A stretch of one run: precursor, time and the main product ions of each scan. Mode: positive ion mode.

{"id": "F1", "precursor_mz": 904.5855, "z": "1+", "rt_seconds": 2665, "peakList": [[456.400, 510], [599.703, 722], [606.699, 331], [627.752, 638], [644.477, 466], [699.353, 273], [772.917, 280], [817.660, 434], [886.623, 1000], [887.560, 685]]}

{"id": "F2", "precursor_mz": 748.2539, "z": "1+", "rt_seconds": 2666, "peakList": [[183.982, 1000], [357.064, 187], [373.176, 207], [431.069, 669], [432.130, 452], [433.107, 530], [671.122, 505], [685.200, 500], [729.581, 300], [730.635, 398]]}

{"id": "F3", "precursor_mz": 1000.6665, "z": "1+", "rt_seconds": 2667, "peakList": [[575.444, 176], [616.622, 214], [679.578, 232], [739.786, 206], [899.654, 200], [902.559, 181], [938.523, 214], [940.785, 324], [982.768, 1000], [983.895, 297]]}

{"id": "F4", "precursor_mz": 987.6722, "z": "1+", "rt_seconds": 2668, "peakList": [[219.117, 96], [564.487, 129], [624.465, 1000], [628.618, 230], [743.567, 119], [767.689, 149], [783.586, 469], [787.566, 150], [799.566, 565], [828.683, 164]]}

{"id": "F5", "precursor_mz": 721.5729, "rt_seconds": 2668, "peakList": [[184.072, 1000], [185.076, 239], [186.077, 102]]}

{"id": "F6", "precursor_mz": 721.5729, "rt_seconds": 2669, "peakList": [[184.014, 1000], [184.980, 276], [186.009, 142], [703.609, 316]]}

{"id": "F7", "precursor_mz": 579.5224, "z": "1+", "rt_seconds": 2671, "peakList": [[135.079, 111], [239.188, 407], [240.181, 367], [247.200, 154], [248.214, 183], [265.223, 673], [266.206, 1000], [267.185, 392], [322.326, 195], [505.517, 162]]}

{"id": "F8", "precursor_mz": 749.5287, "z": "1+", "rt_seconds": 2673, "peakList": [[184.048, 1000], [392.395, 488], [433.116, 349], [496.424, 305], [578.472, 327], [609.517, 622], [687.548, 491], [691.574, 510], [705.716, 345], [732.709, 400]]}

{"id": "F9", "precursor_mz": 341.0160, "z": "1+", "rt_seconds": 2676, "peakList": [[109.148, 203], [111.060, 142], [267.307, 337], [281.269, 213], [285.176, 518], [295.216, 138], [322.302, 159], [323.216, 391], [324.948, 1000], [326.007, 149]]}

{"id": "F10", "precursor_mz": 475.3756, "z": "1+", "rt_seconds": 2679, "peakList": [[99.061, 544], [141.031, 652], [155.066, 512], [289.200, 1000], [303.048, 815], [307.155, 773], [317.134, 542], [321.223, 550], [335.265, 414], [339.256, 616]]}

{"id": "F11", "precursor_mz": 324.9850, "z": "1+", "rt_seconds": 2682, "peakList": [[165.117, 81], [236.073, 70], [251.180, 79], [265.254, 89], [279.176, 106], [283.196, 60], [289.347, 183], [293.147, 62], [307.215, 1000], [308.176, 79]]}

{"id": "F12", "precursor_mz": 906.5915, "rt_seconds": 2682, "peakList": [[341.003, 346], [355.123, 379], [429.103, 1000], [585.479, 123], [601.601, 323], [627.668, 406], [848.707, 846], [861.726, 172], [888.626, 377], [889.583, 321]]}

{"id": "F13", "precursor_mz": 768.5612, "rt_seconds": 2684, "peakList": [[184.001, 58], [551.556, 1000], [552.236, 46], [627.657, 111], [709.425, 175], [750.528, 66]]}

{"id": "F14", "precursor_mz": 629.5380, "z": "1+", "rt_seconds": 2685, "peakList": [[203.106, 39], [204.120, 31], [269.178, 50], [270.217, 70], [341.328, 590], [342.320, 1000], [343.320, 585], [611.591, 35]]}

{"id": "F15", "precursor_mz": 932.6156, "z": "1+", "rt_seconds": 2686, "peakList": [[286.989, 1000], [287.992, 159], [304.998, 44]]}

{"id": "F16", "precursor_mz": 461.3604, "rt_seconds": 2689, "peakList": [[99.128, 258], [141.133, 633], [149.029, 98], [155.186, 433], [289.101, 1000], [302.298, 119], [303.136, 928], [307.244, 313], [321.170, 164], [445.187, 721]]}

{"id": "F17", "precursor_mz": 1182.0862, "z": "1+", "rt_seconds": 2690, "peakList": [[573.113, 246], [601.096, 587], [673.127, 233], [701.187, 756], [1163.674, 95], [1165.073, 1000]]}

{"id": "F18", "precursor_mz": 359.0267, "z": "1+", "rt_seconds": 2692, "peakList": [[156.111, 112], [275.158, 112], [296.254, 262], [313.014, 188], [314.243, 444], [315.169, 125], [316.965, 394], [330.311, 120], [341.201, 1000], [342.216, 488]]}

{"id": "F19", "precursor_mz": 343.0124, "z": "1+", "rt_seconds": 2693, "peakList": [[231.184, 117], [240.220, 127], [243.155, 221], [283.314, 136], [286.241, 191], [297.148, 348], [298.185, 180], [326.134, 407], [326.996, 1000], [327.942, 419]]}

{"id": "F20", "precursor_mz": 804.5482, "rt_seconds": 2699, "peakList": [[183.970, 1000], [619.571, 142], [620.539, 31], [744.508, 188], [745.489, 86], [786.637, 117]]}

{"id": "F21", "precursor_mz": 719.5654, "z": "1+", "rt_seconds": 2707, "peakList": [[183.966, 1000], [184.925, 184], [702.555, 283]]}

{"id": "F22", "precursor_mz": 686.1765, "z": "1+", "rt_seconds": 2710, "peakList": [[223.063, 172], [225.042, 135], [281.049, 154], [285.008, 251], [299.060, 164], [341.015, 78], [343.013, 74], [355.068, 1000], [359.028, 85], [361.024, 110]]}

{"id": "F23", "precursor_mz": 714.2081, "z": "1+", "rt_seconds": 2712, "peakList": [[267.028, 50], [355.052, 644], [371.090, 1000], [373.127, 34], [531.505, 32], [573.655, 38], [654.514, 39], [655.544, 272], [696.489, 54]]}

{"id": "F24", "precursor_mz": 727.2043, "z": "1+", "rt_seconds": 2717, "peakList": [[184.025, 104], [543.449, 258], [544.499, 99], [629.565, 166], [667.446, 1000], [668.556, 549], [681.506, 499], [682.524, 790], [708.714, 61], [709.655, 63]]}

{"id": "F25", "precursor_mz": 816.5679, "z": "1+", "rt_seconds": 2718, "peakList": [[184.088, 180], [599.614, 46], [629.680, 83], [630.595, 61], [631.607, 1000], [647.487, 99], [756.759, 53], [758.671, 55], [798.720, 205], [799.651, 94]]}

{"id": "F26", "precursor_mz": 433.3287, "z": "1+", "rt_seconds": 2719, "peakList": [[98.984, 1000], [149.022, 410], [151.042, 33], [208.952, 119], [210.949, 137], [343.013, 31], [345.011, 60], [361.026, 42], [363.022, 110]]}

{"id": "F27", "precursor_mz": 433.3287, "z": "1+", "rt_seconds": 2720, "peakList": [[127.041, 545], [141.084, 661], [148.976, 189], [275.042, 1000], [289.057, 922], [293.130, 280], [307.220, 262], [320.887, 349], [322.916, 213], [345.051, 166]]}

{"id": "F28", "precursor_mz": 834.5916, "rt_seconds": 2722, "peakList": [[184.020, 79], [207.979, 40], [258.090, 38], [355.014, 54], [577.614, 49], [627.650, 75], [649.579, 1000], [747.543, 157], [752.661, 72], [816.800, 76]]}

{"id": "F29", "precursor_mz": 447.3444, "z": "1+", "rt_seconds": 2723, "peakList": [[85.111, 193], [99.115, 173], [141.060, 720], [148.984, 69], [289.098, 1000], [289.823, 48], [307.159, 360], [431.156, 232]]}

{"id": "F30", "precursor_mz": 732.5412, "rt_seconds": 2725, "peakList": [[183.966, 1000], [184.973, 247], [186.095, 100]]}

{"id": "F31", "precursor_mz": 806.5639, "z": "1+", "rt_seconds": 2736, "peakList": [[184.012, 1000], [389.308, 68], [418.268, 112], [621.564, 97], [719.577, 39], [747.653, 31], [788.626, 134]]}

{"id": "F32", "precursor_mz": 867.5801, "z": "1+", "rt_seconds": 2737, "peakList": [[566.186, 376], [603.605, 204], [604.631, 885], [623.477, 193], [682.785, 1000], [726.644, 179], [804.268, 751], [808.545, 300], [809.639, 251], [849.565, 725]]}

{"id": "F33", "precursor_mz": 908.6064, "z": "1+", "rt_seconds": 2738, "peakList": [[283.009, 70], [355.098, 57], [430.072, 75], [431.182, 95], [603.663, 1000], [649.641, 219], [651.623, 160], [807.659, 72], [850.645, 75], [890.669, 102]]}

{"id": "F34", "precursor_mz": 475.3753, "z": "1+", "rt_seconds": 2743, "peakList": [[85.116, 256], [99.129, 395], [141.068, 569], [155.094, 430], [169.073, 508], [289.104, 1000], [303.029, 561], [307.147, 409], [317.116, 781], [335.297, 279]]}

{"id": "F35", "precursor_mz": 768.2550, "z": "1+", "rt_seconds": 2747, "peakList": [[183.996, 485], [551.496, 908], [627.580, 616], [669.623, 115], [670.560, 108], [705.462, 100], [708.476, 145], [709.501, 1000], [725.597, 165], [750.573, 277]]}

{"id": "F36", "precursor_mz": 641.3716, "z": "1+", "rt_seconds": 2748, "peakList": [[194.931, 1000], [355.425, 214], [542.426, 251], [543.492, 132], [578.619, 299], [581.458, 167], [583.452, 152], [622.641, 228], [623.541, 710], [624.493, 241]]}

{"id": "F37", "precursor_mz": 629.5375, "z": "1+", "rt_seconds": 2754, "peakList": [[269.240, 45], [270.182, 59], [271.288, 33], [341.267, 525], [342.291, 1000], [343.302, 549], [344.188, 30], [345.284, 46], [611.448, 79]]}

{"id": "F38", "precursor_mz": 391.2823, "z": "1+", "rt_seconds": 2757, "peakList": [[113.056, 306], [148.995, 974], [166.956, 234], [261.021, 213], [279.109, 1000], [373.400, 70]]}

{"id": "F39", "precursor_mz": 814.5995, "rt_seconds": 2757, "peakList": [[184.072, 1000], [185.076, 76], [207.052, 636], [207.997, 39], [208.056, 83], [341.304, 45], [342.307, 49], [629.542, 206], [631.468, 39], [673.517, 102]]}

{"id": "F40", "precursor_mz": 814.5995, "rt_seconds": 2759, "peakList": [[544.403, 34], [627.617, 93], [628.684, 166], [629.642, 1000], [673.600, 123], [756.702, 32]]}

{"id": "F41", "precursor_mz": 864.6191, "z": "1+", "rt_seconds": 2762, "peakList": [[563.124, 222], [653.619, 171], [679.574, 955], [777.547, 222], [779.586, 926], [801.184, 252], [805.449, 225], [806.596, 386], [846.641, 1000], [847.814, 197]]}

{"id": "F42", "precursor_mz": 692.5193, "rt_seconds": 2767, "peakList": [[184.072, 1000]]}

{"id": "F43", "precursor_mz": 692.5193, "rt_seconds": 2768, "peakList": [[183.985, 1000], [357.025, 35], [358.098, 35], [359.007, 52], [374.138, 43], [375.130, 53], [674.528, 49]]}

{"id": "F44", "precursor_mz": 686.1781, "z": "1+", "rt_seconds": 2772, "peakList": [[223.062, 455], [225.042, 172], [281.050, 327], [285.008, 212], [297.082, 62], [299.060, 439], [341.016, 70], [355.068, 1000], [359.027, 114], [429.087, 137]]}

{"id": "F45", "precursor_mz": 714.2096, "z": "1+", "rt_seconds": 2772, "peakList": [[355.065, 261], [371.133, 213], [573.499, 1000], [655.410, 48]]}

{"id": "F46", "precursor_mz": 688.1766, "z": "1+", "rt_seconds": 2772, "peakList": [[223.062, 804], [225.044, 338], [281.050, 481], [283.047, 262], [285.008, 266], [299.060, 596], [301.058, 384], [355.068, 976], [356.069, 461], [357.066, 1000]]}

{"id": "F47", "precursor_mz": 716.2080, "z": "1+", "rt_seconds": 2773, "peakList": [[184.065, 317], [355.076, 420], [356.136, 367], [357.117, 237], [371.034, 233], [372.240, 261], [373.166, 297], [574.582, 310], [575.551, 1000], [698.567, 166]]}

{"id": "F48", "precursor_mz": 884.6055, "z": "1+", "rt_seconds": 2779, "peakList": [[126.982, 31], [184.072, 269], [262.049, 89], [341.300, 41], [371.247, 33], [619.471, 48], [624.933, 28], [797.498, 105], [811.574, 29], [884.601, 1000]]}

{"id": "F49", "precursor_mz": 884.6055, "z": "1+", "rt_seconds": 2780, "peakList": [[258.035, 402], [627.653, 1000], [699.688, 680], [754.414, 86], [778.571, 107], [783.649, 496], [797.633, 319], [802.585, 341], [826.732, 177], [866.709, 359]]}

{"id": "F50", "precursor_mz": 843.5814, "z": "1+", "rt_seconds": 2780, "peakList": [[123.091, 166], [124.999, 45], [163.086, 34], [184.072, 427], [185.076, 86], [186.077, 48], [193.037, 153], [198.973, 109], [221.067, 1000]]}

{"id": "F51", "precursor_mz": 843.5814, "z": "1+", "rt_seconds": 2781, "peakList": [[184.033, 126], [220.976, 490], [583.565, 1000], [603.417, 167], [623.556, 190], [651.551, 294], [658.683, 423], [783.722, 101], [784.659, 86], [825.617, 439]]}

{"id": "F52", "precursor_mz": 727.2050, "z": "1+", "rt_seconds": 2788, "peakList": [[183.993, 83], [339.326, 105], [398.400, 139], [543.521, 97], [629.663, 268], [667.471, 1000], [668.481, 503], [681.565, 179], [682.553, 328], [709.657, 139]]}

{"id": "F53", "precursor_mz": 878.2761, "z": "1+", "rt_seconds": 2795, "peakList": [[280.979, 202], [340.957, 120], [355.041, 1000], [371.041, 300], [428.998, 229], [445.092, 221], [503.065, 258], [577.173, 135], [815.159, 450], [819.580, 128]]}

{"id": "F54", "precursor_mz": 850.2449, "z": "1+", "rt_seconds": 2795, "peakList": [[120.966, 140], [184.072, 646], [222.013, 1000], [223.016, 159], [231.733, 60], [338.842, 59], [355.067, 102], [378.046, 62], [564.762, 57], [578.517, 63]]}

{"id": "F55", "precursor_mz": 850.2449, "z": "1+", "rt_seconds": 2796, "peakList": [[280.991, 142], [341.010, 84], [355.040, 751], [371.070, 242], [429.059, 188], [445.072, 205], [503.045, 199], [519.092, 89], [577.097, 117], [815.178, 1000]]}

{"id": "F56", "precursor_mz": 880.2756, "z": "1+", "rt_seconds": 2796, "peakList": [[355.056, 1000], [356.011, 542], [357.039, 572], [371.131, 325], [373.047, 311], [429.221, 229], [431.026, 240], [447.143, 258], [505.193, 289], [817.133, 906]]}

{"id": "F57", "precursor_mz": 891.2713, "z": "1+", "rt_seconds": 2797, "peakList": [[606.315, 295], [705.754, 604], [706.738, 262], [790.470, 259], [793.619, 263], [804.753, 355], [846.230, 266], [859.519, 384], [872.850, 1000], [873.837, 302]]}

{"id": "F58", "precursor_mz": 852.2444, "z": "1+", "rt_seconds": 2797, "peakList": [[281.085, 77], [355.052, 341], [356.056, 175], [357.051, 230], [371.087, 78], [431.129, 79], [445.099, 77], [447.145, 82], [505.137, 98], [817.137, 1000]]}

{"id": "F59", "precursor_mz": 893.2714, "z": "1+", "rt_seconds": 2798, "peakList": [[386.442, 394], [564.424, 633], [605.616, 434], [624.463, 368], [627.532, 589], [637.455, 520], [833.429, 669], [834.717, 531], [837.589, 1000], [845.645, 450]]}

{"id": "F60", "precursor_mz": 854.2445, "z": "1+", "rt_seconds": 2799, "peakList": [[283.053, 69], [355.100, 170], [356.084, 168], [357.095, 283], [358.118, 67], [359.191, 76], [373.226, 92], [447.243, 92], [505.179, 71], [819.164, 1000]]}

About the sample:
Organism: Mus musculus
Mass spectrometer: LTQ Orbitrap Velos Pro
Method: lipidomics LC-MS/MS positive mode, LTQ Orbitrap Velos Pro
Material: lung
Time: 2 days
Data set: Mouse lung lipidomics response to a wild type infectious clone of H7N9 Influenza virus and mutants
